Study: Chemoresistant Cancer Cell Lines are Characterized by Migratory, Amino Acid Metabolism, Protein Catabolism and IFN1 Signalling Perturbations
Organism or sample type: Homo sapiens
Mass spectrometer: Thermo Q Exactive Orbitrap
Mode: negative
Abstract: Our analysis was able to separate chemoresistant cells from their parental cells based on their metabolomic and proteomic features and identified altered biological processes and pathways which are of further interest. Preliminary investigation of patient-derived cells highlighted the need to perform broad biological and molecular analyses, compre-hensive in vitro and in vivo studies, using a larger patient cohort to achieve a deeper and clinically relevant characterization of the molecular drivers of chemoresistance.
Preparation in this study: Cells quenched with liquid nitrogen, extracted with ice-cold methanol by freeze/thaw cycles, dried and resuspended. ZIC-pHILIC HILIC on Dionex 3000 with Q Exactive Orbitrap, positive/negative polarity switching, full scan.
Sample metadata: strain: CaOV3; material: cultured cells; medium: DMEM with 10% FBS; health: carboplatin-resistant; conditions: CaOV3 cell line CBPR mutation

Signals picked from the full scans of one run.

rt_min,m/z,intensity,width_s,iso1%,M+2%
7.29,267.478,5.8e5,26,-,-
7.30,87.045,3.1e6,4,-,-
7.30,298.155,1.0e6,13,-,-
7.30,604.964,8.8e5,22,-,-
7.30,364.992,5.9e5,23,65,-
7.32,257.513,3.4e6,15,24,-
7.32,377.136,1.6e6,20,-,-
7.32,546.990,8.2e5,14,-,-
7.33,518.026,3.5e6,14,32,36
7.33,517.025,2.4e6,13,-,-
7.33,302.978,1.2e6,17,34,-
7.33,547.990,1.1e6,14,73,-
7.33,578.946,1.1e6,26,-,-
7.33,543.044,5.9e5,11,-,-
7.35,515.024,3.1e6,12,-,-
7.35,258.511,1.9e6,16,-,-
7.35,470.027,1.6e6,13,39,51
7.35,271.018,1.1e6,14,30,-
7.35,301.979,1.0e6,21,34,-
7.35,125.024,8.7e5,14,-,-
7.35,272.017,7.1e5,13,22,-
7.37,579.951,1.5e6,26,-,-
7.37,1096.988,1.3e6,15,67,-
7.37,1094.989,1.1e6,15,91,-
7.37,547.488,9.4e5,11,-,-
7.37,909.227,5.8e5,7,51,-
7.37,546.487,5.5e5,9,-,-
7.38,657.316,4.5e6,15,36,-
7.38,606.962,8.7e5,21,33,-
7.38,457.110,8.4e5,12,-,-
7.38,883.485,8.2e5,15,-,-
7.40,576.946,8.7e5,26,-,-
7.40,424.092,5.6e5,13,-,-
7.43,659.318,5.5e5,15,-,-
7.46,194.868,4.1e6,98,3,-
7.47,392.697,2.1e6,8,-,-
7.47,390.699,9.8e5,8,-,-
7.47,287.797,9.2e5,39,-,-
7.47,481.630,8.7e5,8,-,-
7.47,396.693,7.8e5,8,-,-
